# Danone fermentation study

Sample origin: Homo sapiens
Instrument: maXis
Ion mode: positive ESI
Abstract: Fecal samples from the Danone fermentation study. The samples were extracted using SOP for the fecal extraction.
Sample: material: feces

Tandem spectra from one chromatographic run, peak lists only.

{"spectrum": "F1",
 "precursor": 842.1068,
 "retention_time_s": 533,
 "peaks": [[87.044,0.15],[115.076,0.16],[117.088,0.24],[133.087,0.09],[157.104,0.10],[157.118,0.09],[159.142,0.09],[175.134,0.18],[233.174,0.23],[244.165,0.15],[273.179,0.11],[302.711,0.09],[313.202,0.11],[337.106,0.14],[365.138,0.15],[389.251,0.24],[447.284,0.12],[503.327,0.08],[505.335,0.09],[563.373,0.15],[677.465,0.10],[679.461,0.17],[735.491,0.09],[737.522,0.12],[831.624,0.12],[833.612,0.13],[835.562,0.11],[838.550,0.09],[839.553,0.12],[839.590,0.16],[839.926,0.12],[840.146,0.09],[842.102,1.00]]}

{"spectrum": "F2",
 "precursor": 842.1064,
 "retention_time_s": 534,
 "peaks": [[81.029,0.08],[87.043,0.13],[115.079,0.13],[117.091,0.32],[157.124,0.11],[159.134,0.09],[175.133,0.42],[215.140,0.10],[227.196,0.12],[233.170,0.12],[255.159,0.12],[273.190,0.13],[302.209,0.15],[313.195,0.16],[331.227,0.12],[332.229,0.13],[337.106,0.11],[345.227,0.09],[389.258,0.19],[447.298,0.21],[505.328,0.14],[563.370,0.21],[621.423,0.30],[679.458,0.17],[719.491,0.14],[737.513,0.13],[738.499,0.10],[795.549,0.12],[796.546,0.08],[834.610,0.10],[839.493,0.08],[839.571,0.17],[839.617,0.20],[840.135,0.11],[840.584,0.12],[842.105,1.00]]}

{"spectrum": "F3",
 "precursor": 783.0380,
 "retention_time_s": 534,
 "peaks": [[81.031,0.13],[87.043,0.92],[88.047,0.08],[145.085,0.09],[184.079,0.09],[203.132,0.07],[222.162,0.05],[229.144,0.12],[287.196,0.11],[365.227,0.05],[366.144,0.06],[559.395,0.06],[591.402,0.05],[632.409,0.08],[703.537,0.05],[733.998,0.07],[739.498,0.09],[762.518,0.23],[763.011,0.33],[763.531,0.08],[779.514,0.14],[780.559,0.30],[780.649,0.10],[781.065,0.17],[781.489,0.05],[783.036,1.00]]}

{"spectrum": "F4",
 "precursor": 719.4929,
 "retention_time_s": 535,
 "peaks": [[115.077,0.04],[117.092,0.15],[120.089,0.03],[157.122,0.06],[159.121,0.04],[168.122,0.04],[175.131,0.08],[177.125,0.04],[206.147,0.09],[215.165,0.04],[233.175,0.10],[258.158,0.05],[291.213,0.03],[317.174,0.04],[365.136,0.04],[373.128,0.04],[399.262,0.04],[402.264,0.03],[411.356,0.04],[417.236,0.03],[470.317,0.04],[544.999,0.04],[564.374,0.03],[679.456,0.03],[696.109,0.03],[699.486,0.04],[708.515,0.04],[716.572,0.06],[717.028,0.15],[717.506,0.12],[717.583,0.07],[719.491,1.00]]}

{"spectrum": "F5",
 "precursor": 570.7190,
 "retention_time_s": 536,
 "peaks": [[81.033,0.03],[117.091,0.04],[118.095,0.03],[186.131,0.04],[215.147,0.03],[233.176,0.03],[244.165,0.05],[247.831,0.03],[267.176,0.03],[282.299,0.03],[286.854,0.04],[302.214,0.04],[310.326,0.04],[312.313,0.05],[337.103,0.04],[364.247,0.03],[447.295,0.04],[496.836,0.03],[549.714,0.03],[567.356,0.03],[567.574,0.08],[568.463,0.03],[568.574,0.07],[570.719,1.00]]}

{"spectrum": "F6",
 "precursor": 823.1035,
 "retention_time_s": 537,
 "peaks": [[87.044,0.20],[99.080,0.32],[101.095,0.17],[108.086,0.30],[115.074,0.47],[117.091,1.00],[157.122,0.25],[159.137,0.17],[166.126,0.11],[173.115,0.08],[175.132,0.77],[195.154,0.07],[204.153,0.33],[215.160,0.09],[233.143,0.08],[233.175,0.68],[234.180,0.07],[262.197,0.25],[271.200,0.07],[291.219,0.40],[309.228,0.10],[320.245,0.12],[320.736,0.07],[329.252,0.09],[349.260,0.09],[407.295,0.08],[425.314,0.13],[447.290,0.07],[483.351,0.13],[496.327,0.08],[679.460,0.07],[820.585,0.12],[820.643,0.09],[820.918,0.15],[821.253,0.07],[821.528,0.09]]}

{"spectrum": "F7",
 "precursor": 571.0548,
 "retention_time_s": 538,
 "peaks": [[81.031,0.04],[101.095,0.05],[115.074,0.03],[117.090,0.08],[186.107,0.04],[186.123,0.05],[229.152,0.03],[233.175,0.08],[244.162,0.03],[248.164,0.07],[255.125,0.03],[255.160,0.04],[267.176,0.04],[273.178,0.04],[283.283,0.09],[284.286,0.05],[302.211,0.03],[310.304,0.03],[311.326,0.04],[312.314,0.06],[337.108,0.07],[365.136,0.04],[371.236,0.03],[381.246,0.04],[389.256,0.08],[447.297,0.03],[503.321,0.04],[505.327,0.09],[563.379,0.03],[567.571,0.07],[568.572,0.03],[569.053,0.03],[571.053,1.00]]}

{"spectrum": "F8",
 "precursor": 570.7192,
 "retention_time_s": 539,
 "peaks": [[80.949,0.03],[81.030,0.04],[87.044,0.03],[115.075,0.03],[117.092,0.05],[186.129,0.04],[273.186,0.06],[282.285,0.11],[283.257,0.04],[283.284,0.14],[284.286,0.09],[310.312,0.06],[311.313,0.11],[312.317,0.06],[328.338,0.07],[380.751,0.05],[389.245,0.04],[409.265,0.04],[409.777,0.05],[447.294,0.04],[505.329,0.04],[553.463,0.03],[563.380,0.04],[567.572,0.27],[568.574,0.14],[570.719,1.00]]}

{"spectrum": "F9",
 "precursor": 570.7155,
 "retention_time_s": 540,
 "peaks": [[87.043,0.05],[99.086,0.02],[117.093,0.05],[157.114,0.03],[175.136,0.03],[186.126,0.07],[197.113,0.03],[215.145,0.02],[228.818,0.04],[267.184,0.05],[273.189,0.03],[282.276,0.07],[283.280,0.18],[284.288,0.09],[285.287,0.03],[310.311,0.12],[310.353,0.03],[311.314,0.21],[312.314,0.16],[313.320,0.02],[328.345,0.05],[337.098,0.03],[363.907,0.03],[400.263,0.03],[438.793,0.03],[447.295,0.10],[496.338,0.03],[563.369,0.07],[567.571,0.16],[568.440,0.03],[568.577,0.07],[570.719,1.00]]}

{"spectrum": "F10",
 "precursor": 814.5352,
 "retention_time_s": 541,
 "peaks": [[81.031,0.06],[87.044,0.20],[99.080,0.07],[101.095,0.04],[115.079,0.02],[117.090,0.10],[175.132,0.08],[186.126,0.02],[200.119,0.04],[229.148,0.05],[233.181,0.03],[258.172,0.02],[262.178,0.03],[287.183,0.02],[341.195,0.02],[363.913,0.03],[374.253,0.03],[389.262,0.03],[467.305,0.04],[467.810,0.03],[487.323,0.03],[505.335,0.03],[533.329,0.03],[554.377,0.02],[583.923,0.02],[737.508,0.03],[791.532,0.06],[792.038,0.04],[792.525,0.02],[795.540,0.03],[796.549,0.02],[810.578,0.02],[811.634,0.03],[812.058,0.29],[812.564,0.30],[814.537,1.00]]}

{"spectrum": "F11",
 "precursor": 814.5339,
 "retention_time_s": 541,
 "peaks": [[81.030,0.03],[87.043,0.22],[99.080,0.06],[101.094,0.03],[108.085,0.02],[115.074,0.03],[117.090,0.05],[200.116,0.02],[203.125,0.03],[229.144,0.03],[233.176,0.02],[258.160,0.04],[261.168,0.02],[287.185,0.02],[291.216,0.02],[317.885,0.02],[344.891,0.02],[359.189,0.02],[409.263,0.02],[417.240,0.03],[429.279,0.03],[505.331,0.03],[525.348,0.02],[554.373,0.02],[649.421,0.03],[650.563,0.02],[764.190,0.02],[791.528,0.09],[792.037,0.06],[792.534,0.02],[810.582,0.02],[811.625,0.04],[812.058,0.33],[812.559,0.39],[812.627,0.04],[814.536,1.00]]}

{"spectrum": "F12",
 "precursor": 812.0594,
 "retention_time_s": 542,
 "peaks": [[81.030,0.09],[87.043,0.68],[99.081,0.18],[101.099,0.08],[115.074,0.09],[117.094,0.13],[145.086,0.07],[157.123,0.14],[166.131,0.10],[175.134,0.17],[200.124,0.07],[203.128,0.18],[229.143,0.08],[233.177,0.11],[291.212,0.08],[313.199,0.09],[337.103,0.19],[341.185,0.06],[342.194,0.06],[365.142,0.09],[371.238,0.08],[380.740,0.06],[402.941,0.07],[467.311,0.12],[563.376,0.11],[591.368,0.06],[758.463,0.06],[762.526,0.07],[763.015,0.06],[791.529,0.33],[792.041,0.32],[792.534,0.16],[808.562,0.06],[809.579,0.28],[810.077,0.15],[812.058,1.00]]}
